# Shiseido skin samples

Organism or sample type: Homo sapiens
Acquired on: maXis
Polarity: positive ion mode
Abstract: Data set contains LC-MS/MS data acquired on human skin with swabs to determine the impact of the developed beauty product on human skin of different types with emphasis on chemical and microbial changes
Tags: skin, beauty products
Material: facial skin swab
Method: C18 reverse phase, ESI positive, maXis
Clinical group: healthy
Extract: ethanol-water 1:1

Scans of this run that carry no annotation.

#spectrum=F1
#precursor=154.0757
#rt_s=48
154.0756 = 100
105.0381 = 15
96.0327 = 9
144.0294 = 7
134.0610 = 5
114.0430 = 4
131.9745 = 4
105.0208 = 3
138.9326 = 3
87.0299 = 3
135.0258 = 3
133.9772 = 3
145.0693 = 2
124.9833 = 2
151.0204 = 2
125.0066 = 2
143.0124 = 2
133.0157 = 2
115.0074 = 1
140.0087 = 1
149.0064 = 1
126.1508 = 1
END

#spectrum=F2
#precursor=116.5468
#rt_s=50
105.0370 = 100
87.0264 = 44
115.0074 = 31
108.0397 = 26
96.0329 = 23
75.0462 = 18
77.0593 = 16
END

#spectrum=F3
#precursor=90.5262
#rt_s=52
88.0232 = 100
79.0173 = 27
82.1843 = 4
END

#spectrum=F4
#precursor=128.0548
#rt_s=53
105.0377 = 100
114.0437 = 66
87.0270 = 38
96.0352 = 25
115.0067 = 21
118.0065 = 19
126.0508 = 16
96.9962 = 14
124.9503 = 9
92.9538 = 9
80.9939 = 8
END

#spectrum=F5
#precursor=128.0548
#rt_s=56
114.0441 = 100
105.0385 = 71
96.0327 = 21
126.0547 = 9
88.0231 = 9
115.0430 = 7
115.0082 = 7
99.0036 = 6
80.9922 = 6
118.0061 = 5
108.9639 = 5
END

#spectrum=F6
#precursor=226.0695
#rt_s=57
226.0698 = 100
154.0474 = 24
192.9864 = 11
173.0483 = 10
113.9647 = 9
184.9642 = 9
166.9320 = 8
209.0734 = 8
132.9609 = 7
203.0532 = 7
197.0963 = 6
195.0882 = 6
195.1208 = 6
163.0950 = 5
120.9840 = 5
158.9982 = 5
99.0039 = 3
201.9945 = 3
179.9894 = 2
184.9879 = 2
164.1345 = 2
186.2285 = 2
END

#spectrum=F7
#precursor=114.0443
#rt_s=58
105.0389 = 100
90.0207 = 41
108.9592 = 23
96.9979 = 21
110.9766 = 17
105.9180 = 10
END

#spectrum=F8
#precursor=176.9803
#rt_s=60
176.9836 = 100
159.9748 = 64
125.0030 = 40
158.0042 = 35
168.9770 = 35
107.0323 = 31
174.9811 = 27
157.9598 = 23
128.9483 = 21
97.9588 = 20
158.9667 = 17
106.9869 = 7
END

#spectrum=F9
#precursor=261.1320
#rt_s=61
261.1313 = 100
237.0663 = 49
219.0545 = 26
238.0717 = 8
157.0856 = 7
191.0643 = 5
212.9137 = 5
203.9113 = 5
207.0525 = 5
230.9233 = 4
232.0502 = 4
214.9430 = 4
198.8922 = 4
162.0126 = 4
236.8103 = 4
189.0462 = 4
209.0692 = 3
220.0521 = 3
202.0673 = 3
173.0613 = 3
203.1123 = 3
149.0086 = 3
END

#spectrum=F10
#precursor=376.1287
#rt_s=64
304.1068 = 100
376.1259 = 35
305.1132 = 23
188.0194 = 19
254.8783 = 18
206.0357 = 14
338.8977 = 13
226.9150 = 13
240.9023 = 12
274.0256 = 10
170.0102 = 10
250.9415 = 10
308.0058 = 10
328.8810 = 10
359.1978 = 8
209.0715 = 8
354.9199 = 8
302.8627 = 8
356.8711 = 8
344.0052 = 8
331.2139 = 7
347.0017 = 7
END

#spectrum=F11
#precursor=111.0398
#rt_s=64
97.0326 = 100
88.0245 = 89
79.0173 = 48
91.0294 = 44
END

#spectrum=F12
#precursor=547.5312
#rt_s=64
547.5284 = 100
482.7968 = 34
510.8824 = 34
474.8183 = 33
468.8651 = 33
424.1703 = 32
441.4091 = 27
409.8560 = 27
463.9523 = 27
440.7762 = 25
295.8698 = 24
432.8736 = 24
412.1527 = 24
156.9632 = 23
464.8643 = 22
191.0644 = 20
448.8294 = 19
545.9783 = 19
483.0040 = 18
527.0882 = 18
270.9012 = 18
500.9545 = 18
END

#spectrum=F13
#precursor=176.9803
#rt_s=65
176.9825 = 100
142.9821 = 39
145.0245 = 26
106.9916 = 23
114.0532 = 21
158.9727 = 20
124.9754 = 19
167.0124 = 19
123.1176 = 17
159.9677 = 16
97.9708 = 14
158.0002 = 14
125.0005 = 13
171.9876 = 11
97.0887 = 10
146.9596 = 10
174.9812 = 9
113.9577 = 7
92.1092 = 3
150.1479 = 3
END

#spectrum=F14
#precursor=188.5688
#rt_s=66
152.9498 = 100
114.0561 = 63
146.0621 = 41
162.0055 = 35
170.9593 = 35
134.9728 = 30
166.9856 = 24
171.0298 = 24
143.9991 = 23
84.9574 = 23
134.9389 = 23
170.0620 = 18
150.0525 = 12
END

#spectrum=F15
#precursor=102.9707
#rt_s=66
84.9596 = 100
97.0279 = 15
100.0371 = 14
84.9805 = 9
END

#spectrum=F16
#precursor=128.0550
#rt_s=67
105.0396 = 100
114.0438 = 79
96.9984 = 29
96.0347 = 21
117.0495 = 18
115.0444 = 18
101.0665 = 14
116.0079 = 13
100.0880 = 13
79.9424 = 11
END

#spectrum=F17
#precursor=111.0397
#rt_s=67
97.0278 = 100
88.0250 = 79
79.0171 = 69
90.9477 = 65
99.0138 = 62
91.8853 = 62
74.9741 = 60
END

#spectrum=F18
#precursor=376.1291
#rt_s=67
304.1078 = 100
376.1263 = 31
305.1088 = 15
338.8859 = 15
363.8515 = 13
188.0209 = 13
224.0421 = 11
300.8560 = 11
346.9102 = 11
206.0345 = 10
336.9956 = 8
367.3707 = 8
325.3584 = 8
332.8441 = 8
320.8865 = 8
335.8823 = 8
330.8977 = 7
310.9130 = 7
189.0460 = 7
256.0040 = 7
170.0082 = 7
303.0977 = 7
END

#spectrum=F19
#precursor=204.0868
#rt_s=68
188.0700 = 100
114.0552 = 40
184.9703 = 33
186.0737 = 26
189.0794 = 11
146.0583 = 11
162.0805 = 8
176.9803 = 6
184.9291 = 6
118.0726 = 6
192.9442 = 6
166.9671 = 5
119.0690 = 5
166.0351 = 5
186.9681 = 5
115.0333 = 5
182.9889 = 5
95.0500 = 4
187.0593 = 4
115.0588 = 4
END

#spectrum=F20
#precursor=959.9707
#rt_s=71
959.9678 = 100
776.3171 = 33
857.2490 = 31
958.0059 = 28
759.3096 = 28
592.5999 = 27
845.6575 = 24
502.7291 = 23
823.5788 = 20
673.8542 = 19
488.9166 = 18
788.6899 = 18
424.4711 = 17
898.6564 = 15
509.9203 = 12
768.8084 = 10
825.9739 = 10
579.9908 = 6
843.5794 = 6
163.9753 = 5
174.7912 = 5
251.0682 = 5
END

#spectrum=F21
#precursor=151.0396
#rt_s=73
135.1010 = 100
133.0013 = 51
100.9901 = 45
146.9975 = 40
114.0453 = 36
131.9735 = 35
149.1714 = 35
114.0553 = 33
101.9894 = 15
END

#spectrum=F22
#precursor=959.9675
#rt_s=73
959.9666 = 100
694.1619 = 22
646.2325 = 19
507.4965 = 15
727.2137 = 13
825.9685 = 13
719.3533 = 12
252.9055 = 10
782.6725 = 9
876.6443 = 9
903.0494 = 9
545.9451 = 9
693.9610 = 9
895.0359 = 8
714.9714 = 8
417.9334 = 8
896.6267 = 6
957.9579 = 6
744.8228 = 4
816.4578 = 4
787.6428 = 3
314.2543 = 3
END

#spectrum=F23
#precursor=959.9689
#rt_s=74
959.9767 = 100
451.4843 = 23
957.9814 = 19
940.9769 = 16
378.3018 = 13
618.2407 = 13
157.0824 = 12
378.9487 = 10
753.6688 = 9
766.6772 = 9
949.9594 = 9
635.7205 = 9
778.4296 = 9
958.0580 = 8
806.6306 = 6
711.9141 = 5
816.6598 = 5
598.5312 = 4
404.7471 = 3
824.0653 = 3
599.8936 = 2
END

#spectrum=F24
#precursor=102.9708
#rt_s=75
84.9599 = 100
97.0280 = 48
102.9702 = 40
88.0238 = 20
100.0994 = 3
END

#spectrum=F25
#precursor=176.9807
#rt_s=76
176.9809 = 100
158.9708 = 32
158.0027 = 29
125.0010 = 14
142.9652 = 13
118.9399 = 12
124.9772 = 12
133.9803 = 12
116.9839 = 12
167.0847 = 11
136.0728 = 9
141.9671 = 9
153.9556 = 7
128.9490 = 7
106.9854 = 4
END

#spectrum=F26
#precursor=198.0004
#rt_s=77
198.0004 = 100
184.9612 = 80
156.9630 = 78
178.9823 = 70
164.9662 = 62
174.9917 = 57
176.9781 = 56
188.9706 = 50
179.0730 = 41
192.9953 = 19
126.8878 = 13
END

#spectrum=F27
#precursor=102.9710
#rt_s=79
102.9708 = 100
84.9585 = 96
97.0298 = 40
88.0239 = 36
100.0290 = 34
80.0261 = 13
END

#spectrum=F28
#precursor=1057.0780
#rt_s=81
943.9933 = 100
136.0730 = 29
945.0063 = 17
945.9957 = 11
943.9019 = 9
138.0654 = 6
797.2063 = 6
782.6276 = 6
947.0109 = 5
393.8552 = 5
736.6898 = 4
822.1935 = 4
472.9471 = 3
839.6607 = 3
END

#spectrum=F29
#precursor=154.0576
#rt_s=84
154.0570 = 100
132.0480 = 19
143.0207 = 10
106.9924 = 9
136.0729 = 9
134.9904 = 8
88.9500 = 7
125.0051 = 7
133.9782 = 4
86.9979 = 3
143.9639 = 2
END

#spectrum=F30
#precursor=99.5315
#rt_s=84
88.0251 = 100
97.0296 = 34
96.0116 = 24
97.0115 = 21
79.0169 = 19
END

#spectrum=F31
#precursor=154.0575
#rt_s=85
154.0582 = 100
132.0431 = 25
106.9929 = 20
125.0058 = 17
134.9867 = 12
110.0255 = 10
141.0496 = 10
137.0838 = 10
147.0458 = 9
100.9882 = 8
136.0691 = 7
98.9747 = 6
97.0077 = 5
123.0359 = 4
130.9752 = 4
118.1547 = 2
END

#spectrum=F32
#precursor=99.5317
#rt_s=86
79.0172 = 100
88.0245 = 95
END

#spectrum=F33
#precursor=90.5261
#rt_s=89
88.0227 = 100
79.0142 = 38
END

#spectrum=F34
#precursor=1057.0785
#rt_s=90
943.9972 = 100
944.9963 = 24
136.0723 = 17
177.0989 = 7
881.0778 = 6
137.0824 = 6
946.0041 = 5
394.3637 = 5
836.6241 = 5
891.8964 = 3
END

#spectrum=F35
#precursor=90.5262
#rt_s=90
88.0225 = 100
81.5096 = 62
84.9654 = 32
90.5241 = 30
79.0186 = 4
END

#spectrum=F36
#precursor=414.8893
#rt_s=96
378.8721 = 100
368.8730 = 77
332.8672 = 67
386.8836 = 49
387.9076 = 47
368.9016 = 43
350.8693 = 39
333.8531 = 38
360.8607 = 34
376.8697 = 32
349.3619 = 30
314.8601 = 29
375.3808 = 28
407.8547 = 26
348.8530 = 25
349.8429 = 25
396.8975 = 25
384.9098 = 24
396.8686 = 24
394.2263 = 24
351.8603 = 23
376.9001 = 22
END

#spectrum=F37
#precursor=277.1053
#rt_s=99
277.1035 = 100
266.9503 = 41
248.9383 = 24
194.9069 = 18
216.9661 = 12
234.9519 = 12
257.9713 = 11
203.9248 = 10
228.9320 = 10
261.2044 = 9
233.9045 = 9
258.9371 = 9
258.9630 = 8
260.9167 = 7
212.9138 = 7
267.9541 = 7
208.9815 = 7
251.9039 = 7
249.1089 = 7
251.0802 = 6
252.9648 = 6
230.9232 = 6
END

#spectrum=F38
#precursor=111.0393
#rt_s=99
90.5267 = 100
99.5326 = 49
88.0228 = 48
98.5132 = 32
100.1352 = 13
95.3906 = 12
99.6609 = 6
81.3028 = 3
END

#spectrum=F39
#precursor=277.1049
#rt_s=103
277.1028 = 100
248.9374 = 23
266.9501 = 15
198.9382 = 14
234.9521 = 14
213.9152 = 11
230.9309 = 10
206.9926 = 9
221.9254 = 9
212.9116 = 9
247.0879 = 8
236.9580 = 8
258.9710 = 8
235.9451 = 8
216.9451 = 8
163.1102 = 8
170.9683 = 8
268.9518 = 8
180.9579 = 7
212.0369 = 7
249.9372 = 7
233.0610 = 6
END

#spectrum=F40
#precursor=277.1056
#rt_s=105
277.1040 = 100
194.9120 = 15
269.9158 = 14
266.9550 = 13
234.9517 = 10
235.9559 = 10
221.9231 = 9
248.9459 = 9
178.0846 = 9
237.9318 = 8
251.0816 = 7
230.9245 = 6
236.9558 = 6
242.9257 = 6
249.9813 = 6
257.9611 = 6
140.0504 = 5
187.0322 = 5
249.9334 = 4
252.9511 = 4
275.0890 = 4
216.9371 = 4
END

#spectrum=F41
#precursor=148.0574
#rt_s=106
139.0511 = 100
148.0599 = 43
84.9600 = 16
96.0334 = 14
88.9520 = 13
138.0066 = 12
106.9619 = 11
100.9910 = 10
129.9785 = 10
134.9388 = 7
107.0016 = 7
140.0854 = 6
END

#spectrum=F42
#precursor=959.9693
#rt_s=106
959.9601 = 100
957.9880 = 32
864.6361 = 16
689.0646 = 16
779.6837 = 14
470.5241 = 14
870.6614 = 13
719.3254 = 12
188.9984 = 12
699.0521 = 12
746.7535 = 11
872.6675 = 11
843.0813 = 11
944.0015 = 10
812.1669 = 10
740.6506 = 9
952.6447 = 8
728.6434 = 6
877.6412 = 6
895.0026 = 6
345.0491 = 3
407.4180 = 3
END

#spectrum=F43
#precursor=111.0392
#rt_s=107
79.0192 = 100
91.0288 = 66
100.0317 = 56
88.0212 = 51
97.0274 = 51
87.0038 = 45
END

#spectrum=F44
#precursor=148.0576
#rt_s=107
148.0571 = 100
139.0535 = 71
128.0210 = 27
121.0206 = 26
117.0376 = 24
104.0299 = 21
108.0012 = 21
129.9719 = 15
130.0107 = 13
109.8463 = 12
131.0804 = 8
END

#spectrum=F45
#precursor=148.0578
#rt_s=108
139.0534 = 100
148.0578 = 50
126.0438 = 28
88.9523 = 18
145.0170 = 16
131.0006 = 14
84.9557 = 12
113.9677 = 12
100.9929 = 9
132.9593 = 9
END

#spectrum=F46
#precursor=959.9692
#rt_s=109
959.9620 = 100
957.9779 = 10
691.2982 = 10
477.9766 = 8
453.9436 = 7
714.1619 = 6
726.6702 = 6
784.5770 = 5
958.0259 = 5
461.0211 = 4
951.2986 = 4
588.7070 = 3
918.5497 = 3
694.9565 = 2
96.9792 = 1
691.0561 = 1
END

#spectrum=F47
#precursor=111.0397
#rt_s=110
88.0243 = 100
79.0178 = 73
97.0281 = 71
99.0154 = 35
100.0303 = 22
78.0007 = 20
109.0343 = 18
74.9744 = 16
84.0821 = 14
88.0487 = 4
99.9934 = 3
END

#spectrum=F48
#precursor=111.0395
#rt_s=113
99.5321 = 100
90.5307 = 28
98.5117 = 22
108.9622 = 20
99.6429 = 10
109.2029 = 4
END

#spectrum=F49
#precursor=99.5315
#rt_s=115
97.0279 = 100
88.0212 = 75
79.0194 = 41
78.0178 = 26
88.0001 = 24
93.0639 = 8
END

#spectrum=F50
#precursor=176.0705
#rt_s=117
176.0708 = 100
154.0555 = 12
158.0010 = 5
156.9722 = 5
106.9915 = 4
145.0258 = 3
139.0567 = 3
167.0637 = 3
124.9771 = 3
113.0332 = 2
158.9617 = 2
107.9522 = 2
147.0358 = 2
169.0648 = 2
163.0663 = 2
100.9900 = 1
138.9535 = 1
164.9917 = 1
155.0592 = 1
137.0409 = 1
125.1216 = 1
162.9228 = 1
END

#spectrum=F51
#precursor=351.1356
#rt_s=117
351.1341 = 100
219.0428 = 33
192.9044 = 33
301.0701 = 23
252.7550 = 23
315.9048 = 20
304.9095 = 20
311.8858 = 19
255.8813 = 19
308.9039 = 19
266.8460 = 19
311.0019 = 18
302.0709 = 17
317.0571 = 17
326.0272 = 17
222.9114 = 16
322.8931 = 16
221.2393 = 15
319.0824 = 15
335.0748 = 15
161.0204 = 15
284.8826 = 15
END

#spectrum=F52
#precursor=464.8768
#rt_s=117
368.8882 = 100
446.8607 = 99
464.8792 = 90
350.8716 = 71
392.8285 = 42
388.9000 = 41
448.8596 = 38
458.8423 = 35
314.8536 = 35
308.9030 = 34
428.8633 = 31
429.8514 = 26
410.8413 = 24
370.8889 = 23
194.9190 = 22
447.8653 = 22
296.8492 = 21
361.9299 = 21
386.8948 = 21
448.1916 = 20
299.8990 = 20
300.9743 = 19
END

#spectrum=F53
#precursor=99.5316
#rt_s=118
97.0267 = 100
88.0234 = 78
91.0293 = 51
82.0190 = 41
END

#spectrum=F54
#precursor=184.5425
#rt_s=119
162.0070 = 100
96.9946 = 65
125.9865 = 60
142.9815 = 51
145.9829 = 34
173.9651 = 30
133.9559 = 28
160.9760 = 27
134.9710 = 24
170.9628 = 24
182.0345 = 24
128.0372 = 23
131.9811 = 23
110.0595 = 19
181.9722 = 19
133.9823 = 18
84.9586 = 16
152.0804 = 16
148.9781 = 16
159.9788 = 15
182.9797 = 15
132.0576 = 10
END

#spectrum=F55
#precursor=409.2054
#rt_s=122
409.2055 = 100
388.8955 = 10
334.8599 = 8
217.0935 = 6
350.8689 = 5
310.9263 = 5
318.8665 = 4
392.8433 = 4
209.0802 = 4
369.9101 = 4
370.8811 = 4
279.1717 = 4
325.0991 = 4
190.9985 = 4
398.3491 = 4
104.0788 = 4
130.0477 = 3
387.9414 = 3
374.4394 = 3
320.8003 = 3
369.3847 = 3
336.8733 = 3
END

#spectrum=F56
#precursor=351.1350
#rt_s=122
351.1376 = 100
307.1093 = 48
338.3702 = 45
286.8767 = 35
302.9039 = 35
349.1622 = 34
343.8882 = 32
349.0554 = 32
292.0840 = 31
314.0476 = 31
290.9525 = 30
327.0725 = 30
305.8823 = 29
286.9014 = 26
264.0884 = 26
349.2036 = 24
328.3768 = 23
254.8334 = 23
297.0037 = 23
207.0481 = 21
250.0100 = 20
281.0930 = 20
END

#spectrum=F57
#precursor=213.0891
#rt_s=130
213.0894 = 100
160.0570 = 71
182.0659 = 34
206.9799 = 21
132.0454 = 19
190.9888 = 15
175.9698 = 12
160.8836 = 12
172.9676 = 11
210.9438 = 10
196.1265 = 10
195.9110 = 8
162.1368 = 4
162.0243 = 4
END

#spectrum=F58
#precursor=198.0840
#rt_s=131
198.0831 = 100
176.0696 = 10
174.9815 = 5
154.0595 = 4
132.0440 = 3
167.0628 = 2
163.0314 = 1
184.9966 = 1
140.9586 = 1
119.0004 = 1
187.0298 = 1
161.0625 = 1
145.0516 = 1
149.0129 = 1
100.9910 = 1
164.9561 = 1
176.0143 = 1
84.9655 = 1
153.0502 = 1
145.0228 = 1
165.0535 = 1
175.0261 = 1
END

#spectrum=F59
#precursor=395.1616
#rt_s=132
395.1624 = 100
351.1375 = 15
263.0841 = 13
380.8420 = 11
189.0549 = 10
272.8857 = 10
307.1057 = 10
328.1074 = 9
219.0495 = 7
312.3753 = 7
325.0812 = 6
349.9559 = 6
253.0891 = 6
173.0363 = 6
359.0797 = 6
393.1645 = 6
133.9713 = 6
318.8636 = 5
364.9064 = 5
328.8992 = 5
320.8495 = 5
222.0502 = 5
END

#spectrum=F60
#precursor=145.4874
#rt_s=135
142.9841 = 100
126.9724 = 65
120.0225 = 47
133.9799 = 45
92.9411 = 36
135.0816 = 34
END

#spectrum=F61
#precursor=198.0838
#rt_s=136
198.0838 = 100
154.0556 = 21
145.0514 = 19
194.9878 = 6
139.0478 = 5
138.9651 = 5
130.0468 = 5
188.9690 = 4
180.9832 = 4
136.1125 = 4
176.0682 = 4
175.9866 = 4
123.0366 = 3
107.0491 = 3
92.9505 = 3
174.9713 = 3
163.0269 = 3
194.9003 = 3
196.0668 = 2
145.1649 = 1
END

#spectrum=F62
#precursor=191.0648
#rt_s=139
191.0635 = 100
169.0479 = 43
138.0336 = 37
143.9951 = 36
162.0058 = 34
178.9996 = 33
174.9724 = 26
102.9696 = 24
165.9920 = 19
153.9370 = 16
156.9582 = 15
176.9733 = 14
90.9458 = 13
172.0981 = 13
160.9859 = 11
END

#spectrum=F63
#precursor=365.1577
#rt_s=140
365.1558 = 100
363.1619 = 16
306.1584 = 5
330.1500 = 5
342.8736 = 4
363.2941 = 4
252.8500 = 4
357.9307 = 3
333.1546 = 3
337.8904 = 3
251.0994 = 3
305.1568 = 3
299.8463 = 2
297.9698 = 2
292.8691 = 2
336.9266 = 2
343.8958 = 2
293.8805 = 2
318.9026 = 2
345.8959 = 2
327.2751 = 1
362.6921 = 1
END
